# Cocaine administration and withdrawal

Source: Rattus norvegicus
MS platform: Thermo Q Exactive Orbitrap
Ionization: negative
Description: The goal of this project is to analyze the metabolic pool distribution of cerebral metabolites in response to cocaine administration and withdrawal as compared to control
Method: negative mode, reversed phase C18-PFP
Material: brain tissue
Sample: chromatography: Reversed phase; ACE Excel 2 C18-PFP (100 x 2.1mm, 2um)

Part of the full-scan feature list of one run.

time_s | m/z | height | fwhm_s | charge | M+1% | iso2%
315 | 712.2 | 9.2e3 | 2 | - | - | -
315 | 511.5 | 8.7e3 | 3 | - | - | -
315 | 242.3 | 8.3e3 | 4 | - | - | -
315 | 415.1 | 3.1e4 | 5 | - | - | -
315 | 567.3 | 2.8e4 | 3 | - | - | -
315 | 386.0 | 2.7e4 | 1 | - | - | -
315 | 341.4 | 2.0e4 | 6 | - | - | -
315 | 995.1 | 1.9e4 | 5 | - | - | -
315 | 962.5 | 1.7e4 | 5 | - | - | -
315 | 925.2 | 1.4e4 | 5 | 1 | 87 | -
315 | 654.8 | 1.3e4 | 3 | - | - | -
315 | 788.8 | 1.2e4 | 2 | - | - | -
315 | 460.7 | 1.1e4 | 2 | - | - | -
315 | 701.6 | 1.1e4 | 5 | - | - | -
315 | 611.0 | 9.4e3 | 4 | - | - | -
315 | 173.0 | 8.9e3 | 3 | - | - | -
315 | 135.0 | 7.4e3 | 3 | - | - | -
315 | 745.6 | 6.3e3 | 4 | - | - | -
315 | 647.4 | 5.8e3 | 3 | - | - | -
316 | 359.3 | 3.2e4 | 2 | - | - | -
316 | 723.6 | 2.4e4 | 5 | - | - | -
316 | 230.2 | 1.9e4 | 1 | - | - | -
316 | 404.8 | 1.9e4 | 1 | - | - | -
316 | 392.5 | 1.4e4 | 2 | - | - | -
316 | 742.9 | 1.0e4 | 4 | - | - | -
316 | 549.0 | 1.0e4 | 3 | - | - | -
316 | 655.8 | 9.8e3 | 4 | - | - | -
316 | 406.0 | 9.4e3 | 5 | - | - | -
316 | 900.4 | 9.4e3 | 2 | - | - | -
316 | 488.2 | 9.0e3 | 4 | - | - | -
316 | 977.2 | 8.1e3 | 7 | - | - | -
316 | 920.8 | 7.9e3 | 2 | - | - | -
316 | 835.5 | 7.6e3 | 7 | - | - | -
316 | 732.4 | 5.5e3 | 3 | - | - | -
316 | 383.0 | 3.7e4 | 2 | - | - | -
316 | 674.6 | 2.0e4 | 4 | - | - | -
316 | 334.4 | 1.6e4 | 5 | - | - | -
316 | 673.1 | 1.5e4 | 4 | - | - | -
316 | 630.2 | 1.3e4 | 2 | - | - | -
316 | 522.3 | 1.3e4 | 2 | - | - | -
316 | 806.3 | 1.2e4 | 3 | - | - | -
316 | 886.3 | 1.1e4 | 1 | - | - | -
316 | 700.4 | 1.1e4 | 2 | - | - | -
316 | 727.1 | 1.0e4 | 4 | - | - | -
316 | 477.7 | 9.0e3 | 4 | - | - | -
316 | 967.0 | 9.0e3 | 3 | - | - | -
316 | 766.4 | 8.6e3 | 4 | - | - | -
316 | 744.8 | 6.9e3 | 4 | - | - | -
317 | 901.6 | 1.8e4 | 2 | - | - | -
317 | 309.2 | 1.6e4 | 4 | - | - | -
317 | 855.6 | 1.6e4 | 1 | - | - | -
317 | 632.8 | 1.5e4 | 4 | - | - | -
317 | 733.6 | 1.5e4 | 4 | - | - | -
317 | 949.3 | 1.5e4 | 3 | - | - | -
317 | 352.4 | 1.3e4 | 11 | - | - | -
317 | 933.0 | 1.2e4 | 3 | - | - | -
317 | 913.7 | 1.2e4 | 3 | - | - | -
317 | 792.3 | 1.1e4 | 6 | - | - | -
317 | 672.1 | 9.2e3 | 5 | - | - | -
317 | 668.8 | 8.7e3 | 3 | - | - | -
317 | 624.4 | 8.6e3 | 4 | - | - | -
317 | 477.3 | 8.4e3 | 5 | - | - | -
317 | 954.0 | 8.3e3 | 3 | - | - | -
317 | 623.2 | 7.6e3 | 2 | - | - | -
317 | 645.5 | 2.7e4 | 4 | - | - | -
317 | 786.7 | 1.5e4 | 3 | - | - | -
317 | 642.8 | 1.4e4 | 3 | - | - | -
317 | 324.4 | 1.4e4 | 1 | - | - | -
317 | 702.1 | 1.2e4 | 3 | - | - | -
317 | 291.3 | 3.5e4 | 3 | - | - | -
317 | 803.9 | 3.0e4 | 5 | - | - | -
317 | 682.6 | 2.8e4 | 3 | - | - | -
317 | 930.3 | 2.6e4 | 3 | - | - | -
317 | 448.7 | 1.8e4 | 5 | - | - | -
317 | 184.1 | 1.4e4 | 12 | - | - | -
317 | 606.4 | 1.3e4 | 4 | - | - | -
317 | 787.4 | 1.1e4 | 2 | - | - | -
317 | 637.2 | 1.0e4 | 3 | - | - | -
317 | 919.1 | 1.0e4 | 3 | - | - | -
317 | 640.4 | 1.0e4 | 3 | - | - | -
317 | 974.2 | 9.0e3 | 3 | - | - | -
317 | 922.4 | 8.9e3 | 3 | - | - | -
317 | 743.9 | 7.3e3 | 2 | - | - | -
318 | 450.3 | 2.8e4 | 2 | - | - | -
318 | 470.1 | 2.5e4 | 2 | - | - | -
318 | 517.5 | 2.1e4 | 2 | - | - | -
318 | 447.4 | 1.9e4 | 5 | - | - | -
318 | 878.4 | 1.8e4 | 2 | - | - | -
318 | 952.9 | 1.5e4 | 3 | - | - | -
318 | 471.2 | 1.4e4 | 4 | - | - | -
318 | 298.3 | 1.2e4 | 2 | - | - | -
318 | 956.3 | 9.5e3 | 3 | - | - | -
318 | 996.1 | 5.6e3 | 2 | - | - | -
318 | 904.5 | 3.3e4 | 3 | - | - | -
318 | 615.3 | 2.7e4 | 3 | - | - | -
318 | 675.2 | 2.0e4 | 3 | - | - | -
318 | 700.5 | 1.4e4 | 1 | - | - | -
318 | 639.3 | 1.4e4 | 4 | - | - | -
318 | 728.5 | 1.1e4 | 3 | - | - | -
318 | 772.6 | 1.1e4 | 3 | - | - | -
318 | 561.5 | 9.5e3 | 3 | - | - | -
318 | 661.8 | 9.4e3 | 4 | - | - | -
318 | 807.0 | 8.7e3 | 4 | 1 | 68 | -
318 | 799.4 | 8.4e3 | 1 | - | - | -
318 | 461.5 | 8.1e3 | 3 | - | - | -
318 | 937.0 | 6.8e3 | 3 | - | - | -
318 | 657.1 | 3.3e4 | 2 | - | - | -
318 | 516.4 | 2.1e4 | 2 | - | - | -
318 | 427.5 | 2.0e4 | 2 | - | - | -
318 | 501.4 | 1.9e4 | 3 | - | - | -
318 | 393.2 | 1.6e4 | 1 | - | - | -
318 | 360.9 | 1.5e4 | 3 | - | - | -
318 | 775.2 | 1.4e4 | 4 | - | - | -
318 | 831.3 | 1.4e4 | 4 | - | - | -
318 | 714.6 | 1.3e4 | 3 | 1 | 67 | -
318 | 918.6 | 1.3e4 | 3 | - | - | -
318 | 957.2 | 1.2e4 | 1 | - | - | -
318 | 872.5 | 9.7e3 | 5 | - | - | -
318 | 512.3 | 7.6e3 | 3 | - | - | -
319 | 285.3 | 3.4e4 | 2 | - | - | -
319 | 990.5 | 3.2e4 | 1 | - | - | -
319 | 989.3 | 2.9e4 | 2 | - | - | -
319 | 625.7 | 2.8e4 | 2 | - | - | -
319 | 403.3 | 2.6e4 | 1 | - | - | -
319 | 553.2 | 2.4e4 | 3 | - | - | -
319 | 409.4 | 2.0e4 | 1 | - | - | -
319 | 347.3 | 2.0e4 | 2 | - | - | -
319 | 257.4 | 1.8e4 | 2 | - | - | -
319 | 915.7 | 1.8e4 | 4 | - | - | -
319 | 662.5 | 1.7e4 | 3 | - | - | -
319 | 959.2 | 1.6e4 | 1 | - | - | -
319 | 491.4 | 1.5e4 | 3 | - | - | -
319 | 629.7 | 1.4e4 | 3 | - | - | -
319 | 613.4 | 1.3e4 | 3 | - | - | -
319 | 404.3 | 1.3e4 | 2 | - | - | -
319 | 566.2 | 1.2e4 | 6 | - | - | -
319 | 413.2 | 1.0e4 | 6 | - | - | -
319 | 887.0 | 8.1e3 | 4 | - | - | -
319 | 415.0 | 3.2e4 | 2 | - | - | -
319 | 893.3 | 2.2e4 | 1 | - | - | -
319 | 724.3 | 2.0e4 | 2 | 1 | 53 | -
319 | 827.9 | 1.8e4 | 3 | - | - | -
319 | 646.8 | 1.7e4 | 4 | - | - | -
319 | 888.0 | 1.7e4 | 3 | - | - | -
319 | 474.3 | 1.6e4 | 3 | - | - | -
319 | 707.2 | 1.5e4 | 4 | - | - | -
319 | 737.5 | 1.4e4 | 2 | - | - | -
319 | 459.4 | 1.3e4 | 2 | - | - | -
319 | 742.4 | 1.3e4 | 3 | - | - | -
319 | 855.3 | 9.5e3 | 3 | - | - | -
319 | 145.0 | 8.3e3 | 5 | - | - | -
319 | 137.1 | 6.0e3 | 4 | - | - | -
320 | 801.2 | 2.5e4 | 2 | - | - | -
320 | 905.3 | 2.4e4 | 3 | - | - | -
320 | 143.1 | 2.2e4 | 3 | - | - | -
320 | 700.8 | 2.1e4 | 3 | - | - | -
320 | 295.2 | 2.0e4 | 2 | - | - | -
320 | 746.5 | 1.9e4 | 2 | - | - | -
320 | 897.2 | 1.8e4 | 3 | - | - | -
320 | 643.7 | 1.8e4 | 5 | - | - | -
320 | 292.4 | 1.4e4 | 2 | - | - | -
320 | 420.2 | 1.4e4 | 2 | - | - | -
320 | 426.3 | 1.1e4 | 2 | - | - | -
320 | 854.6 | 9.7e3 | 3 | - | - | -
320 | 895.5 | 9.0e3 | 3 | - | - | -
320 | 383.4 | 3.7e4 | 3 | - | - | -
320 | 915.3 | 3.6e4 | 5 | - | - | -
320 | 289.3 | 3.6e4 | 3 | - | - | -
320 | 960.8 | 3.1e4 | 3 | - | - | -
320 | 931.4 | 2.6e4 | 3 | 1 | 30 | -
320 | 771.2 | 2.4e4 | 2 | - | - | -
320 | 923.0 | 2.1e4 | 2 | - | - | -
320 | 632.4 | 2.0e4 | 3 | - | - | -
320 | 722.7 | 1.8e4 | 5 | - | - | -
320 | 407.3 | 1.5e4 | 3 | - | - | -
320 | 959.7 | 1.5e4 | 3 | - | - | -
320 | 465.4 | 1.5e4 | 3 | - | - | -
320 | 848.3 | 1.4e4 | 3 | - | - | -
320 | 342.5 | 1.1e4 | 3 | - | - | -
320 | 195.1 | 1.1e4 | 3 | - | - | -
320 | 272.3 | 8.5e3 | 3 | - | - | -
320 | 626.5 | 7.7e3 | 5 | - | - | -
320 | 151.0 | 7.1e3 | 3 | - | - | -
320 | 409.1 | 3.4e4 | 2 | - | - | -
320 | 758.5 | 3.1e4 | 9 | - | - | -
320 | 337.0 | 2.8e4 | 3 | - | - | -
320 | 415.4 | 2.8e4 | 2 | - | - | -
320 | 670.7 | 2.5e4 | 3 | - | - | -
320 | 600.3 | 2.3e4 | 6 | - | - | -
320 | 870.6 | 2.0e4 | 3 | - | - | -
320 | 525.5 | 1.7e4 | 3 | - | - | -
320 | 651.6 | 1.7e4 | 2 | - | - | -
320 | 129.1 | 1.6e4 | 3 | - | - | -
320 | 734.4 | 1.5e4 | 7 | - | - | -
320 | 968.5 | 1.4e4 | 2 | - | - | -
320 | 436.7 | 1.4e4 | 3 | - | - | -
320 | 338.2 | 1.3e4 | 3 | - | - | -
320 | 389.2 | 1.2e4 | 3 | - | - | -
320 | 714.3 | 1.1e4 | 3 | - | - | -
320 | 376.2 | 9.4e3 | 5 | - | - | -
320 | 793.5 | 6.4e3 | 5 | - | - | -
321 | 475.4 | 2.9e4 | 3 | - | - | -
321 | 889.9 | 2.6e4 | 6 | - | - | -
321 | 627.3 | 2.3e4 | 3 | - | - | -
321 | 517.5 | 1.9e4 | 2 | - | - | -
321 | 343.3 | 1.9e4 | 5 | - | - | -
321 | 458.2 | 1.9e4 | 2 | - | - | -
321 | 900.8 | 1.8e4 | 3 | - | - | -
321 | 457.3 | 1.7e4 | 6 | - | - | -
321 | 689.5 | 1.6e4 | 5 | - | - | -
321 | 113.1 | 1.5e4 | 2 | - | - | -
321 | 294.4 | 1.4e4 | 3 | - | - | -
321 | 866.4 | 1.0e4 | 3 | - | - | -
321 | 920.7 | 3.7e4 | 5 | - | - | -
321 | 599.4 | 2.0e4 | 3 | - | - | -
321 | 556.6 | 1.9e4 | 5 | - | - | -
321 | 724.9 | 1.9e4 | 3 | - | - | -
321 | 612.4 | 1.8e4 | 3 | - | - | -
321 | 879.5 | 1.2e4 | 3 | - | - | -
321 | 923.5 | 1.2e4 | 1 | - | - | -
321 | 564.5 | 9.0e3 | 6 | - | - | -
321 | 364.2 | 7.7e3 | 5 | - | - | -
322 | 271.3 | 2.8e4 | 3 | - | - | -
322 | 904.2 | 2.4e4 | 2 | - | - | -
322 | 183.0 | 1.2e4 | 3 | - | - | -
322 | 357.4 | 1.1e4 | 7 | - | - | -
322 | 732.3 | 8.8e3 | 5 | - | - | -
322 | 433.4 | 1.7e4 | 2 | - | - | -
322 | 285.3 | 3.5e4 | 4 | - | - | -
322 | 629.7 | 2.6e4 | 2 | - | - | -
322 | 687.3 | 2.2e4 | 2 | - | - | -
322 | 655.8 | 2.2e4 | 2 | - | - | -
322 | 386.5 | 1.8e4 | 5 | - | - | -
322 | 225.2 | 1.8e4 | 3 | - | - | -
322 | 951.2 | 1.7e4 | 2 | - | - | -
322 | 411.2 | 1.6e4 | 2 | - | - | -
322 | 956.1 | 1.5e4 | 3 | - | - | -
322 | 938.3 | 1.5e4 | 3 | - | - | -
322 | 752.3 | 1.1e4 | 4 | - | - | -
322 | 914.4 | 8.8e3 | 3 | - | - | -
323 | 649.5 | 3.6e4 | 1 | 1 | 58 | -
323 | 580.6 | 3.4e4 | 3 | - | - | -
323 | 760.5 | 3.2e4 | 2 | - | - | -
323 | 921.4 | 3.1e4 | 2 | - | - | -
323 | 814.4 | 3.0e4 | 1 | - | - | -
323 | 988.3 | 3.0e4 | 2 | - | - | -
323 | 761.6 | 2.9e4 | 3 | - | - | -
323 | 470.9 | 2.6e4 | 1 | - | - | -
323 | 513.4 | 2.6e4 | 2 | - | - | -
323 | 387.9 | 2.5e4 | 2 | - | - | -
323 | 991.8 | 2.4e4 | 2 | - | - | -
323 | 672.5 | 2.4e4 | 2 | 1 | 67 | -
323 | 203.1 | 2.3e4 | 2 | - | - | -
323 | 663.3 | 2.2e4 | 3 | - | - | -
323 | 336.4 | 2.1e4 | 2 | - | - | -
323 | 896.6 | 2.0e4 | 3 | - | - | -
323 | 169.2 | 1.9e4 | 6 | - | - | -
323 | 808.5 | 1.8e4 | 2 | - | - | -
323 | 404.5 | 1.8e4 | 4 | - | - | -
323 | 568.4 | 1.7e4 | 2 | - | - | -
323 | 851.4 | 1.2e4 | 3 | - | - | -
323 | 198.1 | 1.1e4 | 3 | - | - | -
323 | 153.1 | 1.1e4 | 3 | - | - | -
323 | 155.0 | 1.0e4 | 3 | - | - | -
323 | 385.3 | 9.1e3 | 4 | - | - | -
323 | 289.0 | 6.4e3 | 3 | - | - | -
323 | 466.6 | 6.0e3 | 3 | - | - | -
323 | 84.9 | 5.9e3 | 3 | - | - | -
323 | 967.6 | 3.7e4 | 3 | 1 | 95 | -
323 | 423.1 | 3.6e4 | 3 | - | - | -
323 | 891.1 | 3.4e4 | 3 | - | - | -
323 | 363.2 | 3.4e4 | 2 | - | - | -
323 | 452.3 | 3.2e4 | 2 | - | - | -
323 | 676.5 | 3.2e4 | 2 | - | - | -
323 | 831.7 | 3.2e4 | 4 | - | - | -
323 | 815.3 | 3.0e4 | 2 | 1 | 39 | -
323 | 978.5 | 2.8e4 | 3 | - | - | -
323 | 439.3 | 2.8e4 | 2 | - | - | -
323 | 334.4 | 2.6e4 | 4 | - | - | -
323 | 377.3 | 2.5e4 | 3 | - | - | -
323 | 688.7 | 2.4e4 | 4 | - | - | -
323 | 775.5 | 2.4e4 | 2 | - | - | -
323 | 518.4 | 2.3e4 | 3 | - | - | -
323 | 361.1 | 2.3e4 | 1 | - | - | -
323 | 928.1 | 2.2e4 | 5 | - | - | -
323 | 391.3 | 2.1e4 | 2 | - | - | -
323 | 459.5 | 2.0e4 | 5 | - | - | -
323 | 900.2 | 2.0e4 | 4 | - | - | -
323 | 757.0 | 1.8e4 | 2 | - | - | -
323 | 415.7 | 1.7e4 | 2 | - | - | -
323 | 798.3 | 1.7e4 | 4 | - | - | -
323 | 401.1 | 1.4e4 | 3 | - | - | -
323 | 476.4 | 1.4e4 | 2 | - | - | -
323 | 320.3 | 1.2e4 | 3 | - | - | -
323 | 372.5 | 8.9e3 | 3 | - | - | -
323 | 427.4 | 7.7e3 | 3 | - | - | -
323 | 211.3 | 7.2e3 | 3 | - | - | -
324 | 684.6 | 3.2e4 | 3 | - | - | -
324 | 325.4 | 2.7e4 | 7 | - | - | -
324 | 918.5 | 2.6e4 | 2 | - | - | -
324 | 472.3 | 2.1e4 | 2 | - | - | -
324 | 562.4 | 2.1e4 | 6 | - | - | -
324 | 879.3 | 2.0e4 | 3 | - | - | -
324 | 872.7 | 2.0e4 | 3 | - | - | -
324 | 931.0 | 1.9e4 | 3 | - | - | -
324 | 647.7 | 1.5e4 | 2 | - | - | -
324 | 864.9 | 1.4e4 | 3 | - | - | -
324 | 356.7 | 1.4e4 | 2 | - | - | -
324 | 573.4 | 1.4e4 | 5 | - | - | -
324 | 441.0 | 1.3e4 | 3 | - | - | -
324 | 95.0 | 1.2e4 | 6 | - | - | -
324 | 500.3 | 1.2e4 | 2 | - | - | -
324 | 429.2 | 1.1e4 | 7 | - | - | -
324 | 143.1 | 1.0e4 | 3 | - | - | -
324 | 708.6 | 8.6e3 | 3 | - | - | -
324 | 566.9 | 6.5e3 | 3 | - | - | -
324 | 470.2 | 6.4e3 | 4 | - | - | -
324 | 173.1 | 6.2e3 | 4 | - | - | -
324 | 806.1 | 2.5e4 | 2 | - | - | -
324 | 545.5 | 1.6e4 | 2 | - | - | -
324 | 950.1 | 1.6e4 | 4 | - | - | -
324 | 392.7 | 1.2e4 | 2 | - | - | -
324 | 730.5 | 1.2e4 | 2 | - | - | -
324 | 502.3 | 8.9e3 | 3 | - | - | -
324 | 649.7 | 2.9e4 | 2 | - | - | -
324 | 610.3 | 2.6e4 | 2 | - | - | -
324 | 229.2 | 2.4e4 | 2 | - | - | -
324 | 319.2 | 2.1e4 | 4 | - | - | -
324 | 774.7 | 2.1e4 | 3 | - | - | -
324 | 655.4 | 1.8e4 | 1 | - | - | -
324 | 643.5 | 1.7e4 | 2 | - | - | -
324 | 926.3 | 1.5e4 | 3 | - | - | -
324 | 957.5 | 1.5e4 | 3 | - | - | -
324 | 419.3 | 9.7e3 | 2 | - | - | -
324 | 871.8 | 8.0e3 | 3 | - | - | -
325 | 938.7 | 3.6e4 | 3 | - | - | -
325 | 571.5 | 3.0e4 | 4 | - | - | -
325 | 904.9 | 2.7e4 | 3 | - | - | -
325 | 773.8 | 2.4e4 | 2 | - | - | -
325 | 632.8 | 2.1e4 | 3 | - | - | -
325 | 912.4 | 2.1e4 | 2 | - | - | -
325 | 849.2 | 1.8e4 | 4 | - | - | -
325 | 844.2 | 1.6e4 | 2 | - | - | -
325 | 296.4 | 1.6e4 | 4 | - | - | -
325 | 854.1 | 1.5e4 | 2 | - | - | -
325 | 93.0 | 1.3e4 | 5 | - | - | -
325 | 631.1 | 1.1e4 | 1 | - | - | -
325 | 772.2 | 9.2e3 | 5 | - | - | -
325 | 766.1 | 8.4e3 | 3 | - | - | -
325 | 959.1 | 7.6e3 | 4 | - | - | -
325 | 317.3 | 3.2e4 | 2 | - | - | -
325 | 854.8 | 2.3e4 | 2 | - | - | -
325 | 479.4 | 1.4e4 | 2 | - | - | -
325 | 941.3 | 1.4e4 | 9 | - | - | -
325 | 395.2 | 1.3e4 | 3 | - | - | -
325 | 777.7 | 6.6e3 | 5 | - | - | -
325 | 803.4 | 2.8e4 | 4 | - | - | -
325 | 318.4 | 2.7e4 | 2 | - | - | -
325 | 895.0 | 2.6e4 | 4 | - | - | -
325 | 911.5 | 2.2e4 | 2 | - | - | -
325 | 598.8 | 2.2e4 | 4 | - | - | -
325 | 417.4 | 2.1e4 | 2 | - | - | -
325 | 945.4 | 2.1e4 | 6 | - | - | -
325 | 485.3 | 1.9e4 | 2 | - | - | -
325 | 718.6 | 1.6e4 | 3 | - | - | -
325 | 441.4 | 1.5e4 | 2 | - | - | -
325 | 541.3 | 1.4e4 | 3 | - | - | -
325 | 418.2 | 1.2e4 | 5 | - | - | -
326 | 388.6 | 3.7e4 | 2 | - | - | -
326 | 315.1 | 3.5e4 | 2 | - | - | -
326 | 686.3 | 2.3e4 | 2 | - | - | -
326 | 486.3 | 2.0e4 | 2 | - | - | -
326 | 984.0 | 1.9e4 | 5 | - | - | -
326 | 374.9 | 1.8e4 | 4 | - | - | -
326 | 477.4 | 1.8e4 | 2 | - | - | -
326 | 288.2 | 1.7e4 | 2 | - | - | -
326 | 231.2 | 1.6e4 | 3 | - | - | -
326 | 702.8 | 1.6e4 | 2 | - | - | -
326 | 460.5 | 1.5e4 | 3 | - | - | -
326 | 157.3 | 1.3e4 | 3 | - | - | -
326 | 665.5 | 1.3e4 | 5 | - | - | -
326 | 848.2 | 1.2e4 | 2 | - | - | -
326 | 322.4 | 1.2e4 | 4 | - | - | -
326 | 193.3 | 1.1e4 | 3 | - | - | -
326 | 448.6 | 1.0e4 | 2 | - | - | -
326 | 138.1 | 8.9e3 | 2 | - | - | -
326 | 359.3 | 3.7e4 | 3 | - | - | -
326 | 716.5 | 3.6e4 | 2 | - | - | -
326 | 415.1 | 3.5e4 | 4 | - | - | -
326 | 628.7 | 3.4e4 | 4 | - | - | -
326 | 940.7 | 2.8e4 | 3 | - | - | -
326 | 636.6 | 2.8e4 | 2 | - | - | -
326 | 461.4 | 2.6e4 | 2 | - | - | -
326 | 481.5 | 2.6e4 | 3 | - | - | -
326 | 781.2 | 2.3e4 | 2 | - | - | -
326 | 558.3 | 1.7e4 | 4 | - | - | -
326 | 703.2 | 1.6e4 | 3 | - | - | -
326 | 435.3 | 1.6e4 | 2 | - | - | -
326 | 201.2 | 1.5e4 | 3 | - | - | -
326 | 323.4 | 1.4e4 | 3 | - | - | -
